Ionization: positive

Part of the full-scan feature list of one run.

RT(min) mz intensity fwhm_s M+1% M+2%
0.34 217.940 4.8e3 2 - -
0.35 364.910 4.1e4 1 7 27
0.35 385.004 2.8e4 1 - -
0.35 185.960 2.3e4 2 - -
0.35 162.957 2.3e4 2 - -
0.35 158.095 1.5e4 1 - -
0.35 146.982 1.4e4 1 - -
0.35 278.987 8.9e3 2 - -
0.35 280.095 6.0e3 2 - -
0.35 380.914 3.6e3 1 - -
0.35 358.189 5.1e4 2 - -
0.35 369.029 4.7e4 1 - -
0.35 332.960 3.4e4 2 - -
0.35 353.055 3.4e4 1 7 -
0.35 348.936 3.1e4 2 - -
0.35 203.054 2.5e4 2 - -
0.35 156.079 2.3e4 1 - -
0.35 169.986 2.3e4 2 - -
0.35 495.935 2.1e4 1 - -
0.35 479.959 2.0e4 1 - -
0.35 137.071 1.9e4 2 - -
0.35 110.071 1.6e4 1 - -
0.35 516.031 1.4e4 1 - -
0.35 316.986 1.2e4 1 - -
0.35 399.147 1.1e4 2 - -
0.35 642.932 9.9e3 1 - -
0.35 511.910 8.7e3 1 - -
0.35 263.015 8.3e3 2 - -
0.35 626.956 7.4e3 1 - -
0.35 500.054 7.1e3 1 - -
0.35 463.985 6.7e3 1 - -
0.35 658.911 6.1e3 1 - -
0.35 497.931 5.5e3 1 - -
0.35 389.125 5.2e3 1 - -
0.35 288.986 5.2e3 2 - -
0.35 334.955 5.1e3 1 - -
0.35 663.026 4.8e3 1 - -
0.35 374.097 4.8e3 1 - -
0.35 326.015 4.3e3 3 - -
0.35 290.149 4.0e3 1 - -
0.35 189.136 3.6e3 1 - -
0.36 241.032 3.3e4 2 - -
0.36 125.000 2.3e4 1 - -
0.36 291.133 2.1e4 1 - -
0.36 435.990 1.3e4 1 - -
0.36 414.004 1.3e4 1 - -
0.36 331.072 1.3e4 2 - -
0.36 430.009 1.0e4 1 - -
0.36 457.975 9.6e3 1 - -
0.36 420.019 9.6e3 1 - -
0.36 539.030 7.1e3 1 - -
0.36 347.039 6.9e3 1 - -
0.36 398.035 5.4e3 2 - -
0.36 494.041 4.8e3 2 - -
0.36 259.117 4.6e3 1 - -
0.36 467.969 4.4e3 2 - -
0.36 386.968 4.3e3 2 - -
0.36 86.097 4.2e3 1 - -
0.36 126.022 3.2e4 2 - -
0.36 84.044 1.7e4 2 - -
0.36 159.077 1.1e4 2 - -
0.36 283.020 1.0e4 2 - -
0.36 253.014 7.5e3 2 - -
0.36 102.056 7.4e3 1 - -
0.36 298.995 6.6e3 2 - -
0.36 489.119 4.4e3 2 - -
0.36 451.996 4.2e3 2 - -
0.36 356.021 4.0e3 2 - -
0.36 276.157 3.9e3 3 - -
0.36 371.994 3.8e3 3 - -
0.37 219.050 1.7e4 2 7 -
0.37 365.111 1.6e4 2 - -
0.37 381.083 1.5e4 2 - -
0.37 255.068 9.8e3 2 - -
0.37 324.050 6.7e3 2 - -
0.37 340.022 6.1e3 2 - -
0.37 409.001 4.1e3 1 - -
0.37 277.049 3.6e3 1 - -
0.37 118.086 5.9e4 2 5 -
0.37 730.247 6.0e3 2 24 -
0.37 114.066 4.8e3 2 - -
0.37 746.219 3.8e3 2 26 -
0.38 287.419 3.8e4 1 - -
0.38 146.117 3.1e4 1 9 -
0.38 171.151 2.4e4 2 - -
0.38 90.055 1.6e4 2 - -
0.38 527.164 1.0e4 2 18 -
0.38 543.139 9.2e3 2 17 -
0.38 264.121 7.1e3 2 - -
0.38 269.237 6.3e3 1 - -
0.38 332.100 4.8e3 2 - -
0.38 568.191 4.4e3 2 19 -
0.38 381.966 3.5e3 3 - -
0.38 102.091 7.1e3 1 - -
0.38 228.978 6.9e3 3 - -
0.38 369.252 6.4e3 2 22 -
0.38 317.196 5.5e3 2 - -
0.38 689.220 4.4e3 2 - -
0.39 247.044 1.8e4 3 - -
0.39 292.061 1.3e4 1 - -
0.39 263.018 5.9e3 3 - -
0.39 360.225 5.4e3 2 - -
0.39 248.168 4.8e3 2 - -
0.39 374.216 4.8e3 2 - -
0.40 136.062 3.4e4 2 - -
0.40 112.050 2.5e4 2 - -
0.40 371.117 2.2e4 1 - -
0.40 188.130 2.1e4 2 - -
0.40 348.074 1.4e4 2 12 -
0.40 212.092 1.3e4 1 - -
0.40 230.100 1.2e4 2 26 -
0.40 346.042 1.1e4 2 - -
0.40 362.016 1.0e4 1 - -
0.40 324.057 9.0e3 2 - -
0.40 282.050 7.1e3 2 - -
0.40 385.132 6.2e3 2 - -
0.40 238.039 4.9e3 2 - -
0.40 327.069 4.8e3 2 - -
0.40 375.227 3.9e3 3 - -
0.40 272.173 3.4e3 2 - -
0.40 192.162 4.0e4 2 8 -
0.40 195.970 2.2e4 9 - -
0.40 172.134 1.0e4 2 - -
0.40 361.190 7.6e3 2 - -
0.40 174.149 6.6e3 2 - -
0.40 166.087 5.1e3 2 - -
0.40 234.911 3.6e3 3 - -
0.41 405.211 8.5e3 3 - -
0.41 275.939 6.1e3 5 - -
0.41 223.965 4.5e3 8 - -
0.41 261.948 3.8e3 5 - -
0.41 136.932 1.9e4 9 - -
0.41 193.931 7.4e3 7 9 -
0.41 145.050 4.2e3 2 - -
0.41 179.991 3.9e3 9 - -
0.42 161.982 5.7e3 6 - -
0.42 270.955 4.8e3 5 - -
0.42 204.998 1.2e4 7 - -
0.42 218.983 9.4e3 7 - -
0.43 218.154 3.8e3 7 17 -
0.44 141.002 4.5e3 8 - -
0.48 223.008 6.1e3 4 - -
0.48 232.016 5.0e3 4 - -
0.51 123.040 4.7e3 7 - -
0.51 214.918 8.7e3 6 - -
0.51 255.006 4.0e3 2 - -
0.51 255.945 3.4e3 7 - -
0.52 159.969 1.0e4 8 - -
0.52 316.056 3.1e4 2 - -
0.52 241.982 2.7e4 3 - -
0.52 273.957 2.3e4 1 - -
0.52 141.000 1.1e4 4 - -
0.52 77.040 1.0e4 1 - -
0.52 88.023 7.6e3 1 - -
0.52 280.097 7.1e3 1 - -
0.52 151.035 6.1e3 1 - -
0.53 136.062 2.1e4 2 - -
0.53 160.134 1.2e4 2 15 -
0.53 167.014 4.9e3 8 - -
0.53 202.038 6.2e3 2 - -
0.54 266.073 5.0e4 2 - -
0.54 282.050 3.4e4 2 - -
0.54 196.987 6.6e3 2 - -
0.54 112.050 3.1e4 2 - -
0.54 282.047 2.5e4 2 - -
0.54 113.034 2.2e4 1 - -
0.54 371.114 1.6e4 2 13 -
0.54 186.112 1.1e4 2 - -
0.54 324.059 8.5e3 2 - -
0.54 346.037 6.3e3 3 - -
0.54 362.010 6.2e3 3 - -
0.54 327.066 5.3e3 3 - -
0.54 361.185 4.7e3 1 - -
0.55 192.159 2.4e4 2 - -
0.55 124.040 5.8e3 1 - -
0.55 368.989 4.7e3 2 - -
0.55 174.148 4.5e3 2 - -
0.55 188.023 3.6e4 3 - -
0.55 110.009 1.4e4 10 - -
0.55 226.961 1.4e4 3 - -
0.55 152.003 1.3e4 2 5 -
0.55 278.054 1.1e4 2 - -
0.55 201.006 1.1e4 2 - -
0.55 247.057 1.0e4 2 - -
0.55 234.028 9.9e3 3 - -
0.55 110.974 9.1e3 3 - -
0.55 309.050 7.7e3 2 - -
0.55 136.023 7.2e3 2 - -
0.55 206.033 6.6e3 3 - -
0.55 220.023 5.0e3 3 - -
0.55 154.034 3.6e3 3 - -
0.56 169.037 2.3e4 2 - -
0.56 113.964 2.0e4 211 6 4
0.56 346.997 1.7e4 2 - -
0.56 237.027 1.6e4 2 - -
0.56 170.012 1.6e4 3 4 -
0.56 139.018 8.3e3 7 - -
0.56 393.001 6.5e3 3 11 -
0.56 223.008 4.1e3 4 - -
0.56 365.008 4.1e3 2 - -
0.56 231.082 3.4e3 2 26 -
0.56 302.970 9.4e3 2 - -
0.56 154.990 6.9e3 154 - -
0.56 167.509 5.5e3 3 15 -
0.56 158.505 5.2e3 3 - -
0.57 134.117 1.1e4 3 - -
0.57 96.044 3.7e3 2 - -
0.58 133.032 5.1e4 2 - -
0.58 150.059 2.2e4 3 - -
0.59 324.045 7.7e3 2 - -
0.60 193.003 1.9e4 3 - -
0.60 272.967 1.6e4 3 - -
0.60 258.946 4.7e3 3 - -
0.60 216.017 4.2e3 3 - -
0.60 119.035 5.4e4 3 - -
0.60 137.320 4.2e4 2 - -
0.60 357.036 2.1e4 2 18 -
0.60 110.035 1.9e4 2 - -
0.60 205.021 1.7e4 3 21 14
0.60 374.024 1.6e4 3 15 -
0.60 409.002 1.2e4 2 11 -
0.60 311.031 1.2e4 2 12 -
0.60 295.064 1.1e4 3 - -
0.60 117.519 8.0e3 3 - -
0.60 156.020 7.2e3 3 12 -
0.60 300.004 6.0e3 3 - -
0.60 120.019 4.6e3 3 - -
0.60 126.524 3.7e3 3 - -
0.60 292.000 3.5e3 2 - -
0.61 237.989 2.0e4 3 - -
0.61 236.970 9.6e3 3 - -
0.61 239.009 6.4e3 3 - -
0.61 108.513 3.9e3 2 - -
0.61 350.958 3.4e3 3 - -
0.63 258.943 4.3e3 2 - -
0.63 298.038 3.4e3 2 - -
0.64 422.027 3.4e3 10 - -
0.64 229.155 4.9e3 4 - -
0.64 257.979 4.5e3 4 - -
0.65 139.988 3.5e3 52 - -
0.67 282.119 2.4e4 3 12 -
0.67 405.208 7.5e3 3 16 -
0.68 150.077 7.9e3 3 - -
0.68 296.032 4.1e3 4 - -
0.68 227.035 7.2e3 3 - -
0.69 348.069 5.0e4 4 10 -
0.69 130.050 2.3e4 3 - -
0.69 236.992 2.0e4 4 9 -
0.69 273.041 1.1e4 4 - -
0.69 136.014 1.1e4 2 - -
0.69 158.154 8.2e3 4 - -
0.69 232.013 6.0e3 4 - -
0.69 255.003 4.9e3 7 - -
0.69 257.063 4.4e3 3 - -
0.69 167.996 3.9e3 3 - -
0.70 250.025 4.6e3 2 - -
0.70 241.156 7.1e3 4 - -
0.72 248.149 3.0e4 7 11 -
0.72 140.998 4.4e3 4 - -
0.74 227.066 3.9e3 4 - -
0.74 128.951 1.4e4 218 - -
0.74 255.000 3.6e3 2 - -
0.76 255.945 5.6e3 9 - -
0.78 173.001 3.9e3 27 - -
0.80 206.048 5.1e3 5 - -
0.81 255.000 3.5e3 2 - -
0.82 181.025 4.7e3 4 - -
0.83 364.065 7.4e3 8 - -
0.83 152.056 4.1e4 7 - -
0.83 171.534 1.4e4 6 - -
0.83 258.133 3.8e3 6 - -
0.84 346.019 7.0e3 6 - -
0.84 380.995 5.2e3 6 - -
0.84 210.020 4.6e3 6 9 -
0.84 180.540 4.4e3 6 - -
0.84 261.057 2.7e4 6 7 -
0.84 113.035 2.6e4 5 - -
0.84 313.051 1.2e4 6 22 15
0.84 347.039 7.0e3 6 - -
0.84 405.058 5.6e3 4 - -
0.84 412.980 5.6e3 6 17 -
0.84 264.051 5.5e3 2 23 -
0.84 251.087 5.3e3 3 11 -
0.84 388.067 4.4e3 7 - -
0.84 192.007 4.4e3 6 - -
0.84 573.099 3.4e3 4 28 -
0.85 251.084 5.5e3 3 - -
0.85 255.942 4.0e3 2 - -
0.85 196.987 4.0e3 6 - -
0.85 162.530 8.1e3 6 15 -
0.86 147.044 3.4e4 4 7 -
0.86 283.024 6.8e3 6 - -
0.87 123.044 5.0e4 4 8 -
0.87 119.049 3.5e4 4 7 -
0.87 95.049 1.3e4 5 6 -
0.87 204.062 5.4e3 4 - -
0.87 266.033 2.2e4 4 - -
0.87 91.054 1.1e4 4 10 -
0.87 401.100 3.8e3 3 - -
0.87 258.130 3.5e3 3 - -
0.88 317.998 4.6e3 4 16 -
0.88 349.987 4.2e3 5 - -
0.92 322.076 6.0e3 5 - -
0.92 189.007 5.0e3 3 - -
0.92 344.059 5.2e3 6 17 -
0.93 216.053 1.3e4 3 10 -
0.93 132.102 1.2e4 3 - -
0.93 86.096 8.7e3 3 7 -
0.93 360.026 4.7e3 6 14 -
0.94 279.092 5.6e3 64 - -
0.95 248.149 1.6e4 7 11 -
0.98 176.037 5.7e3 4 - -
1.00 200.076 3.8e3 4 - -
1.01 216.056 4.2e4 2 - -
1.01 132.102 3.6e4 3 7 -
1.01 86.096 1.5e4 3 7 -
1.01 300.005 7.2e3 4 - -
1.01 347.150 7.0e3 2 - -
1.01 301.142 6.0e3 2 - -
1.01 234.065 5.7e3 3 - -
1.01 319.154 4.8e3 2 - -
1.01 359.042 4.6e3 4 - -
1.01 229.087 4.6e3 3 - -
1.01 327.052 4.5e3 3 - -
1.01 233.046 4.4e3 4 - -
1.01 432.239 4.1e3 2 17 -
1.01 275.094 7.6e3 4 - -
1.01 470.185 3.9e3 3 - -
1.02 362.891 2.4e4 2 - -
1.02 88.952 1.5e4 1 - -
1.02 198.942 1.3e4 1 - -
1.02 318.879 9.6e3 2 - -
1.02 77.040 9.4e3 1 - -
1.02 231.910 7.3e3 2 - -
1.02 350.837 6.7e3 3 - -
1.02 220.877 5.8e3 2 - -
1.02 280.096 5.5e3 2 - -
1.04 170.065 6.4e3 6 25 -
1.04 385.127 2.5e4 6 15 -
1.05 339.078 3.7e3 3 15 -
1.09 272.933 3.5e3 10 - -
1.10 239.969 3.4e3 3 27 -
1.11 195.962 4.8e3 10 - -
1.13 158.962 4.7e3 15 - -
1.15 141.959 1.7e4 90 - -
1.17 159.969 1.3e4 77 - -
1.18 255.000 3.8e3 3 - -
1.18 280.092 3.7e3 4 16 -
1.19 236.073 1.9e4 31 - -
1.20 130.967 9.4e3 85 - -
1.20 110.009 1.4e4 77 - -
1.20 239.969 3.5e3 4 - -
1.21 236.070 1.8e4 5 - -
1.22 239.966 3.8e3 3 - -
1.25 290.086 1.7e4 5 11 -
1.26 136.062 3.0e4 5 - -
1.26 158.027 1.9e4 217 - -
1.27 255.000 3.9e3 6 - -
1.28 231.907 3.5e3 13 - -
1.29 348.069 6.5e3 6 - -
1.29 272.933 3.7e3 24 - -
1.29 289.926 6.0e3 52 - -
1.29 195.963 4.5e3 25 - -
1.29 139.987 3.5e3 30 - -
1.30 316.052 3.5e3 125 - -
1.33 236.073 2.0e4 7 - -
1.33 218.151 8.7e3 23 - -
1.34 215.092 6.7e3 134 - -
1.36 236.070 2.1e4 5 - -
1.36 239.969 3.8e3 15 23 -
1.37 158.962 4.7e3 9 - -
1.39 274.965 4.3e3 38 - -
1.39 130.017 3.8e3 95 - -
1.40 255.000 3.6e3 3 - -
1.46 322.054 8.6e3 7 - -
1.47 306.081 3.3e4 6 - -
1.47 284.099 1.6e4 6 12 -
1.47 308.046 8.4e3 8 - -
1.48 429.068 6.2e3 7 - -
1.48 309.044 5.5e3 8 - -
1.48 574.161 1.5e4 4 21 5
1.48 371.051 8.0e3 6 - -
1.48 412.077 7.6e3 7 - -
1.48 119.035 5.0e3 7 - -
1.48 269.086 4.8e3 7 - -
1.48 135.030 4.7e3 5 - -
1.48 368.053 4.7e3 6 - -
1.48 229.155 4.0e3 3 - -
1.48 237.989 3.5e3 7 - -
1.49 353.041 2.4e4 6 12 -
1.49 159.027 1.1e4 7 - -
1.49 220.999 1.7e4 6 8 -
1.49 193.004 4.7e3 7 - -
1.50 482.999 4.2e3 6 - -
1.50 258.130 3.4e3 5 - -
1.52 599.088 3.9e4 1 - -
1.52 88.954 2.1e4 2 - -
1.52 141.001 1.4e4 2 - -
1.52 198.941 1.1e4 1 - -
1.52 285.104 1.1e4 2 - -
